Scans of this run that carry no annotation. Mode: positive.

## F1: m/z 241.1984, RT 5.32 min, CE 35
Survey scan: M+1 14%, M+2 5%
strong (>30%): 75.0261 93.0366 241.1989
medium (5-30%): 115.0575 213.1673
weak (<5%): 67.0542 77.0417 119.0523 134.9996

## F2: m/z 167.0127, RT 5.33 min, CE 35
strong (>30%): 84.9597 121.0842
medium (5-30%): 56.9648 102.9703 104.0576
weak (<5%): 79.0542 93.0699 120.9809 125.9864 132.0525

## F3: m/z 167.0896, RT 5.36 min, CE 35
strong (>30%): 84.9596 121.0841
medium (5-30%): 56.9647 102.9703 104.0576
weak (<5%): 79.0542 107.0856 109.0647 120.9809 125.9863 149.0961 167.0897

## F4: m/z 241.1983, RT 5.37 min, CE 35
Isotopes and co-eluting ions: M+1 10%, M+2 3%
strong (>30%): 75.0260 93.0365 241.1986
medium (5-30%): 115.0571 213.1670
weak (<5%): 95.0854 116.0526 119.0524

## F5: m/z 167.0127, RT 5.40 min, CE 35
strong (>30%): 84.9596 121.0841
medium (5-30%): 56.9647 102.9702 104.0576
weak (<5%): 79.0541 93.0698 94.0731 107.0854 109.0648 120.9809 125.9862 143.9970 149.0598

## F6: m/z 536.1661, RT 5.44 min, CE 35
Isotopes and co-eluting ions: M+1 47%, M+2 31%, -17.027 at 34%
strong (>30%): 281.0514 299.0622
medium (5-30%): 73.0467 91.0573 149.0450 167.0553 221.0838 225.0434 239.0952 283.0308 344.9769 359.0284 415.0372 503.1088 519.1394
weak (<5%): 223.0638 418.1994 536.1656

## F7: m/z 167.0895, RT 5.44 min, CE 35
strong (>30%): 84.9596 121.0841
medium (5-30%): 56.9647 102.9702 104.0575
weak (<5%): 79.0541 107.0855 109.0647 120.9807 125.9861 167.0898

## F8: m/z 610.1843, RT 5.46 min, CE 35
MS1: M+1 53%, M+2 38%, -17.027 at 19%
strong (>30%): 285.0104 355.0706
medium (5-30%): 91.0573 149.0451 167.0558 195.1035 221.0851 239.0952 281.0520 299.0628 402.1982 418.9953 610.1844

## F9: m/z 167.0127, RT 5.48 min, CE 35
strong (>30%): 84.9597 121.0843
medium (5-30%): 56.9648 102.9703 104.0576
weak (<5%): 79.0542 94.0732 107.0855 109.0648 120.9810 125.9864 143.9970

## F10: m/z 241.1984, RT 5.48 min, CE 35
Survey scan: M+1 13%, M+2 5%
strong (>30%): 75.0260 93.0366 241.1987
medium (5-30%): 115.0573 116.0527 213.1671
weak (<5%): 59.0310 77.0418 95.0855 129.0730 134.9995

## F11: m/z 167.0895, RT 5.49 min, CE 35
strong (>30%): 84.9596 121.0841
medium (5-30%): 56.9647 102.9702 104.0575
weak (<5%): 79.0541 94.0731 95.0491 107.0855 120.9807 125.9862 143.9968 167.0897

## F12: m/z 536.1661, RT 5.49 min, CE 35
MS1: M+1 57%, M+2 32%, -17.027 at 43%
strong (>30%): 149.0450 281.0515 299.0622
medium (5-30%): 73.0466 91.0572 167.0553 221.0846 225.0427 239.0953 283.0308 344.9767 359.0292 415.0378 503.1090 519.1400
weak (<5%): 223.0642 324.9862 536.1649

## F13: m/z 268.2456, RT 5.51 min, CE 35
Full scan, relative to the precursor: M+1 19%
strong (>30%): 136.0618
medium (5-30%): 59.0311 61.0104 73.0467 75.0260 77.0416 91.0573 93.0365 105.0730 119.0888 227.2193 245.2298
weak (<5%): 77.0055 99.0100 130.8271 137.9457 161.1358 177.8745

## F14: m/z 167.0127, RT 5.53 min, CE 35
strong (>30%): 84.9596 121.0842
medium (5-30%): 56.9647 102.9702 104.0575
weak (<5%): 79.0541 93.0697 94.0732 107.0855 109.0648 120.9808 125.9863

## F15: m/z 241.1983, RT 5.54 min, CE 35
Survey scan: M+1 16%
strong (>30%): 75.0260 93.0366 241.1989
medium (5-30%): 115.0573 213.1669
weak (<5%): 59.0311 60.0100 67.0543 69.9149 81.0700 95.0855 135.0000 157.1610 162.8991

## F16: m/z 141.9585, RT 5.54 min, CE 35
strong (>30%): 55.0543 59.9303 68.0495 70.0651 71.0603 72.9372 96.0444 96.0810 97.0397 97.0761 98.0433 98.9079 100.0396 100.0756 113.9639 118.9675 124.0397 124.0585

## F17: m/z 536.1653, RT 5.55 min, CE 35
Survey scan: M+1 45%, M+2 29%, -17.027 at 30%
strong (>30%): 149.0448 281.0515 299.0622
medium (5-30%): 73.0467 91.0572 167.0553 239.0957 283.0307 344.9770 359.0289 415.0379 503.1086 519.1399
weak (<5%): 221.0841 223.0645 225.0428 265.0211 536.1664

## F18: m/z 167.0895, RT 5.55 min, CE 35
strong (>30%): 84.9597 121.0842
medium (5-30%): 56.9647 102.9703 104.0576
weak (<5%): 79.0541 107.0856 120.9810 125.9863 143.9969 151.0243 167.0900

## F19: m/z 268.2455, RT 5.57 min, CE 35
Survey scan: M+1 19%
strong (>30%): 136.0617
medium (5-30%): 59.0311 61.0104 73.0468 75.0260 77.0416 91.0573 93.0366 105.0731 119.0883 245.2295
weak (<5%): 87.0623 91.9527 101.0786 147.1263 150.9190 188.2239 227.2191

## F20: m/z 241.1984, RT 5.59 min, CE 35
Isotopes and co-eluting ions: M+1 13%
strong (>30%): 75.0260 93.0365 241.1986
medium (5-30%): 115.0572 213.1669
weak (<5%): 59.0311 68.0745 68.9970 81.0698 95.0854 96.1167 133.0684

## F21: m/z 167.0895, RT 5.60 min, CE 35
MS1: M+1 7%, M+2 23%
strong (>30%): 84.9596 121.0841
medium (5-30%): 56.9647 102.9703 104.0576
weak (<5%): 79.0542 94.0731 125.9863 132.0524 167.0897

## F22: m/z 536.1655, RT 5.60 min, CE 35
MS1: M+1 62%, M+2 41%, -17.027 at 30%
strong (>30%): 281.0513 299.0622
medium (5-30%): 73.0467 149.0450 167.0553 225.0435 283.0305 344.9768 359.0291 415.0377 503.1084 519.1391
weak (<5%): 91.0574 221.0845 223.0641 239.0953 341.0186 536.1635

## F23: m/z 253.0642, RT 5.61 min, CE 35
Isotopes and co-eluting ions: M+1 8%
strong (>30%): 253.0644
medium (5-30%): 98.9840
weak (<5%): 75.0260 93.0364 98.9871 116.0520 150.0739 187.8914 193.0830 193.7873 224.1705

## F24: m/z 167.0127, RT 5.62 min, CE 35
strong (>30%): 84.9596 121.0841
medium (5-30%): 56.9647 79.0541 102.9702 104.0575
weak (<5%): 93.0698 94.0731 95.0491 107.0855 125.0822

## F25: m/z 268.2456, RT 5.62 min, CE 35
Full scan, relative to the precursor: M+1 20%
strong (>30%): 136.0618
medium (5-30%): 59.0311 61.0104 73.0468 75.0260 77.0417 79.0210 91.0573 93.0366 105.0731 245.2303
weak (<5%): 87.0027 88.0995 163.0222 226.8151

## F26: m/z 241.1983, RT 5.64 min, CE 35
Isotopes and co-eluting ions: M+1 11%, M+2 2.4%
strong (>30%): 75.0260 93.0365 241.1987
medium (5-30%): 115.0573 116.0525 213.1671
weak (<5%): 67.0542 95.0853 124.9914 141.0731 187.1274 231.1778

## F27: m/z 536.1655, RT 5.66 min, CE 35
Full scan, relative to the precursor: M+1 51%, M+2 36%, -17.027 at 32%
strong (>30%): 281.0513 299.0622
medium (5-30%): 73.0467 91.0573 149.0450 167.0554 225.0437 239.0953 283.0309 344.9770 359.0291 415.0377 503.1084 519.1406
weak (<5%): 221.0850 223.0637 341.0173 536.1667

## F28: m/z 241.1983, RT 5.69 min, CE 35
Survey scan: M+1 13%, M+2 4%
strong (>30%): 75.0260 93.0366 241.1989
medium (5-30%): 115.0574 213.1671
weak (<5%): 58.0651 95.0154 116.0525 119.0522 129.0732

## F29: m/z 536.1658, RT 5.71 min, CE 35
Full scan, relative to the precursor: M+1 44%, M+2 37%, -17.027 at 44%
strong (>30%): 281.0514 299.0623
medium (5-30%): 73.0467 91.0573 149.0450 167.0553 221.0846 239.0958 283.0310 344.9775 359.0287 415.0376 503.1092 519.1393
weak (<5%): 135.8563 223.0639 225.0432 536.1688

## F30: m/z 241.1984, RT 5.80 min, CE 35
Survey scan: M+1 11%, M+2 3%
strong (>30%): 75.0260 93.0365 241.1987
medium (5-30%): 115.0573 213.1673
weak (<5%): 59.0311 77.0416 116.0526

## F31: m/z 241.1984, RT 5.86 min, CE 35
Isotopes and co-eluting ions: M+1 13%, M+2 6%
strong (>30%): 75.0260 93.0365 241.1987
medium (5-30%): 115.0573 213.1671
weak (<5%): 69.0698 77.0417 95.0855 116.0520 182.0182 223.1888

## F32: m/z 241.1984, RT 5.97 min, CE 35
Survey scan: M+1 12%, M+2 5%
strong (>30%): 75.0260 93.0366 241.1988
medium (5-30%): 115.0573 213.1671
weak (<5%): 95.0856 116.0525 119.0521

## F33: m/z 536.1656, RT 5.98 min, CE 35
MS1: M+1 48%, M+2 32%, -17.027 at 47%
strong (>30%): 149.0450 281.0514 299.0623
medium (5-30%): 73.0467 91.0573 167.0553 221.0846 223.0643 225.0430 283.0305 344.9770 359.0296 415.0377 503.1086 519.1403
weak (<5%): 239.0952 326.9656 536.1672

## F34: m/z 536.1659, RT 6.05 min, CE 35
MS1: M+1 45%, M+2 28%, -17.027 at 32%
strong (>30%): 281.0513 299.0621
medium (5-30%): 73.0466 91.0575 149.0449 167.0552 221.0848 283.0305 344.9768 359.0288 415.0368 503.1084 519.1398 536.1677
weak (<5%): 223.0636 225.0433 239.0950 266.9991

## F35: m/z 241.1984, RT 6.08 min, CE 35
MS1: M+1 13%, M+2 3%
strong (>30%): 75.0260 93.0365 241.1986
medium (5-30%): 115.0573 213.1670
weak (<5%): 59.0311 62.9899 69.0698 77.0417 95.0856 111.0473 116.0526 129.0725 164.9184 234.2197

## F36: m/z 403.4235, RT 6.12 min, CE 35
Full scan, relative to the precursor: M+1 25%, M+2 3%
strong (>30%): 202.2168
medium (5-30%): 142.1591

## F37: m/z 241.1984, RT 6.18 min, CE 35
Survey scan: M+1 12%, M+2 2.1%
strong (>30%): 75.0260 93.0365 241.1986
medium (5-30%): 115.0573 213.1673
weak (<5%): 59.0311 81.0700 95.0855 116.0527 119.0522 121.0649 136.8297

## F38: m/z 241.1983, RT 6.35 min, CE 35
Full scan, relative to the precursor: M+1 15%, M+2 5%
strong (>30%): 75.0260 93.0366 241.1988
medium (5-30%): 115.0574 116.0527 213.1675
weak (<5%): 55.0542 59.0312 62.9896 81.0698 95.0855 119.0525

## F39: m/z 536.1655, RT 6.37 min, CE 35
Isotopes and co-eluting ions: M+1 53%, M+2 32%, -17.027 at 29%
strong (>30%): 281.0514 299.0622
medium (5-30%): 73.0467 91.0572 149.0450 167.0554 239.0952 283.0307 344.9769 359.0293 415.0372 503.1082 519.1397
weak (<5%): 80.9526 221.0842 223.0637 344.9986 536.1650

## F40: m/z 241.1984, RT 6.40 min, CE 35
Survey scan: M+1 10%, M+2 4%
strong (>30%): 75.0261 93.0366 241.1989
medium (5-30%): 115.0574 213.1675
weak (<5%): 55.0542 57.0699 59.0312 61.0104 62.9898 67.0543 81.0699 95.0856 116.0528 223.1887

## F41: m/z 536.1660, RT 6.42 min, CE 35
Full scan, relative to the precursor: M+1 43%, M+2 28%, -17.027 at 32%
strong (>30%): 149.0451 281.0516 299.0623
medium (5-30%): 73.0467 91.0573 167.0554 221.0849 283.0310 344.9771 359.0292 415.0377 503.1090 519.1399 536.1668
weak (<5%): 223.0640 225.0427 239.0948 266.9992

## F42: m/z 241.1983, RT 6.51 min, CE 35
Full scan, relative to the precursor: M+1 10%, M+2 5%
strong (>30%): 75.0260 93.0366 241.1989
medium (5-30%): 115.0574 213.1670
weak (<5%): 77.0417 95.0856 116.0526 119.0525 223.1872

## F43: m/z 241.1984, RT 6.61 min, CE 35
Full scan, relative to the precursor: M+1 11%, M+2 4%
strong (>30%): 75.0260 93.0365 241.1986
medium (5-30%): 115.0574 116.0526 213.1671
weak (<5%): 59.0311 62.9897 81.0697 111.0474 119.0523 123.0807 129.0730

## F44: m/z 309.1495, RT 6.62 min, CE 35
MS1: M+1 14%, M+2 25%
strong (>30%): 309.1497
weak (<5%): 108.0442 116.1418

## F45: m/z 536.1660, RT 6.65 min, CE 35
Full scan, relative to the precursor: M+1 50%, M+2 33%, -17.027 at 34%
strong (>30%): 281.0513 299.0622
medium (5-30%): 73.0467 91.0571 149.0450 167.0553 221.0845 225.0431 283.0310 344.9770 359.0298 415.0375 503.1088 519.1395
weak (<5%): 223.0639 239.0954 358.6688 536.1669

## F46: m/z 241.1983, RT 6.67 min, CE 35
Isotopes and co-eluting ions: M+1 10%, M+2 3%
strong (>30%): 75.0260 93.0365 241.1986
medium (5-30%): 115.0573 116.0526 213.1672
weak (<5%): 55.0541 81.0700 113.0593 119.0522 133.0683

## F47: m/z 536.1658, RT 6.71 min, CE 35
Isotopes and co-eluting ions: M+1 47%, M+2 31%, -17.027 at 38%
strong (>30%): 149.0448 281.0512 299.0621 503.1083
medium (5-30%): 73.0466 91.0572 167.0553 221.0845 223.0643 283.0309 344.9768 359.0291 415.0376 519.1395
weak (<5%): 164.7960 225.0427 239.0954 536.1664

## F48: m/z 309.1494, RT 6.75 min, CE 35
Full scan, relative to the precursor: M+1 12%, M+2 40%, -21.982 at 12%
strong (>30%): 309.1501
medium (5-30%): 178.2821
weak (<5%): 69.6464 71.5256 73.1307 74.6367 75.2901 81.3361 98.7229 124.7155 156.2885 159.3454 166.0010 197.3407

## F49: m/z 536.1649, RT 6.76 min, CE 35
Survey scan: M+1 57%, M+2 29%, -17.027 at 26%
strong (>30%): 281.0515 299.0623
medium (5-30%): 73.0466 91.0572 149.0448 167.0552 221.0844 239.0952 283.0315 344.9772 359.0287 415.0381 503.1088 519.1390
weak (<5%): 223.0643 326.9669 341.0193 388.8917

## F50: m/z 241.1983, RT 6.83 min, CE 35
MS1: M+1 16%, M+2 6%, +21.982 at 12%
strong (>30%): 75.0261 93.0366 241.1989
medium (5-30%): 115.0575 116.0526 213.1674
weak (<5%): 55.0542 62.9896 77.0417 81.0336 119.0522

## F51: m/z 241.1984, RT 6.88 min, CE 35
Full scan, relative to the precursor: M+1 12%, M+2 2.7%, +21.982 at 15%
strong (>30%): 75.0260 93.0366 241.1988
medium (5-30%): 115.0575 116.0526 213.1674
weak (<5%): 59.0311 69.0698 95.0853

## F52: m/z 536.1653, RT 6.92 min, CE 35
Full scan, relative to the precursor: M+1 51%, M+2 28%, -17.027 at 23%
strong (>30%): 281.0513 299.0621
medium (5-30%): 73.0467 91.0572 149.0448 167.0553 221.0847 239.0953 283.0311 344.9770 359.0295 415.0375 503.1085 519.1373
weak (<5%): 177.2085 223.0643 225.0440 536.1671

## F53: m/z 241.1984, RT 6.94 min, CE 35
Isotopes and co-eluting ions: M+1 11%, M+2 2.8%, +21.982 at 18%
strong (>30%): 75.0260 93.0366 241.1988
medium (5-30%): 115.0573 116.0525
weak (<5%): 59.0311 95.0856 107.0856 111.0471 119.0527 213.1669

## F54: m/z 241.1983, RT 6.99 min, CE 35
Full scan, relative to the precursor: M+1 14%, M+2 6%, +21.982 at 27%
strong (>30%): 75.0261 93.0367 241.1990
medium (5-30%): 115.0575 116.0527
weak (<5%): 59.0312 77.0417 81.0700 95.0856 119.0525 213.1676

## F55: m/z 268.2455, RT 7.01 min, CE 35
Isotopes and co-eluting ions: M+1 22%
strong (>30%): 136.0618
medium (5-30%): 59.0311 61.0105 73.0467 75.0261 77.0417 79.0210 91.0574 93.0366 105.0732 133.1043 227.2196 245.2301
weak (<5%): 69.0700 119.0889 145.1046 148.0460 182.1404

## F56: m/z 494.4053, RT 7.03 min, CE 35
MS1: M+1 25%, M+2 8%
strong (>30%): 494.4056
weak (<5%): 85.1010 89.0596 94.0259 102.0914 117.9767 137.0004 147.1217 171.8417 256.2637 265.8970 301.2750 418.3169 462.3622

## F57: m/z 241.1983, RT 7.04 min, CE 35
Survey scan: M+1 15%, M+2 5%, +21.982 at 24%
strong (>30%): 75.0260 93.0366 241.1987
medium (5-30%): 115.0573 213.1673
weak (<5%): 59.0311 62.9897 69.0698 77.0418 81.0697 116.0526 119.0520 121.1009 123.0806 132.8712

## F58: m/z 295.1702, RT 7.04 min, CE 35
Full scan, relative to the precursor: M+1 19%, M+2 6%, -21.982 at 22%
strong (>30%): 295.1704
weak (<5%): 57.9918 75.0261 83.9037 102.9944 125.9022 162.0534 172.8096 173.8938 174.8270 188.8065 249.3130

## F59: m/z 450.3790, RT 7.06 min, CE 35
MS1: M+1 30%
strong (>30%): 450.3795
weak (<5%): 89.0597 95.8948 115.0736 154.0635 216.7580 249.2637 298.8942 394.1712

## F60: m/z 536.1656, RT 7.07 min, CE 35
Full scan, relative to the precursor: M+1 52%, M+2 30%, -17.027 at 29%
strong (>30%): 281.0514 299.0623
medium (5-30%): 73.0467 91.0573 149.0450 167.0554 221.0843 223.0645 239.0951 283.0312 344.9772 359.0297 415.0375 503.1087 519.1403 536.1667
weak (<5%): 225.0433 265.0203

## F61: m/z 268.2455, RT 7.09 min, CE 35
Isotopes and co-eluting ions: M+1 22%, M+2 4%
strong (>30%): 136.0617
medium (5-30%): 59.0310 61.0105 73.0466 75.0260 77.0416 91.0573 93.0365 105.0731 227.2194 245.2302
weak (<5%): 79.0210 85.1169 101.0778 119.0887 147.1197 175.1508 253.1371

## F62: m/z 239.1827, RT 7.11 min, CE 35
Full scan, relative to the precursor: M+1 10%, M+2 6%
strong (>30%): 75.0260 93.0365
medium (5-30%): 115.0573 129.0730 239.1830
weak (<5%): 55.0542 81.0697 89.0597 93.0698 95.0855 116.0526 121.1013 123.0804 133.0679 143.0887 155.0890 157.1043 169.1047

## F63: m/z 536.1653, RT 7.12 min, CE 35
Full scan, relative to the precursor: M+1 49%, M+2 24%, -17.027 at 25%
strong (>30%): 149.0450 281.0515 299.0623 503.1091
medium (5-30%): 73.0467 91.0572 167.0554 221.0850 223.0642 225.0433 239.0957 283.0307 344.9769 359.0290 415.0379 519.1395 536.1696
weak (<5%): 341.0180

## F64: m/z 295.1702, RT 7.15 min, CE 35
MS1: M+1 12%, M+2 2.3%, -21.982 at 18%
strong (>30%): 295.1707
weak (<5%): 72.9329 137.0780 214.1131

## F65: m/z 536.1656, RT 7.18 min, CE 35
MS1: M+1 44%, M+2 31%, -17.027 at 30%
strong (>30%): 281.0515 299.0622
medium (5-30%): 73.0466 91.0572 149.0449 167.0553 221.0844 225.0430 283.0310 344.9768 359.0290 415.0376 503.1089 519.1399
weak (<5%): 198.8930 239.0948 341.0181 536.1672

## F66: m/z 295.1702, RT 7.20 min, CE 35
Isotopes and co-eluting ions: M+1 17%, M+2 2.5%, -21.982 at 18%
strong (>30%): 295.1707
weak (<5%): 66.0862 73.0039 114.0624 123.0802 166.0514 237.1466 265.8041

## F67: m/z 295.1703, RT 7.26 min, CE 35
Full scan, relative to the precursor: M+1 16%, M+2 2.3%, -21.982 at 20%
strong (>30%): 295.1706
weak (<5%): 149.0470 161.1563 272.1790

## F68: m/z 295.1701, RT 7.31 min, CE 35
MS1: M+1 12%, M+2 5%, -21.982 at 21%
strong (>30%): 295.1705
weak (<5%): 88.8927 90.9764 93.0366 123.0806 126.9194 131.0854 241.0225 279.9128

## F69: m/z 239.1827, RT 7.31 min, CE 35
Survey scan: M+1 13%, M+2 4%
strong (>30%): 75.0259 93.0364
medium (5-30%): 55.0541 115.0572 116.0524 129.0729 133.0678 239.1828
weak (<5%): 59.0310 77.0416 79.0542 81.0697 95.0853 119.0521 127.0573 143.0887 157.1043 169.1040

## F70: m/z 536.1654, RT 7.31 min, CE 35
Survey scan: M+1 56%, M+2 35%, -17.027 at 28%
strong (>30%): 299.0622
medium (5-30%): 73.0466 91.0572 149.0449 167.0553 223.0639 239.0951 281.0513 283.0305 344.9771 359.0287 415.0375 503.1091 519.1400 536.1665
weak (<5%): 221.0847 225.0435 326.9662

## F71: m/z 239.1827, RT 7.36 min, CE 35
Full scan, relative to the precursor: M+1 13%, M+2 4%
strong (>30%): 75.0261 93.0366
medium (5-30%): 115.0574 116.0527 129.0731 133.0680 239.1832
weak (<5%): 55.0542 67.0542 79.0541 81.0698 95.0855 121.1011 143.0888 155.0888 157.1043 169.1043 211.1516

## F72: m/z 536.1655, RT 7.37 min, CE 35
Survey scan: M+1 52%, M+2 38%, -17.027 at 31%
strong (>30%): 281.0515 299.0623
medium (5-30%): 73.0467 91.0573 149.0450 167.0554 221.0846 283.0307 344.9769 359.0289 415.0375 503.1088 519.1399
weak (<5%): 223.0645 239.0948 297.0837 341.0178 536.1674

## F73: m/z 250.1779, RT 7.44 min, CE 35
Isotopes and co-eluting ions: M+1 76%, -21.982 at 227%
strong (>30%): 250.1785
medium (5-30%): 98.9842
weak (<5%): 159.8349 175.9213 229.0016

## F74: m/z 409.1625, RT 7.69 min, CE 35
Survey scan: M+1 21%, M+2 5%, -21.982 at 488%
strong (>30%): 409.1628
weak (<5%): 289.1048

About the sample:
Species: Homo sapiens
Mass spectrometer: Thermo Orbitrap Fusion Lumos Tribrid
Material: pre-infusion CD19 CAR-T cells
Method: reversed-phase positive mode
Clinical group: leukemia
This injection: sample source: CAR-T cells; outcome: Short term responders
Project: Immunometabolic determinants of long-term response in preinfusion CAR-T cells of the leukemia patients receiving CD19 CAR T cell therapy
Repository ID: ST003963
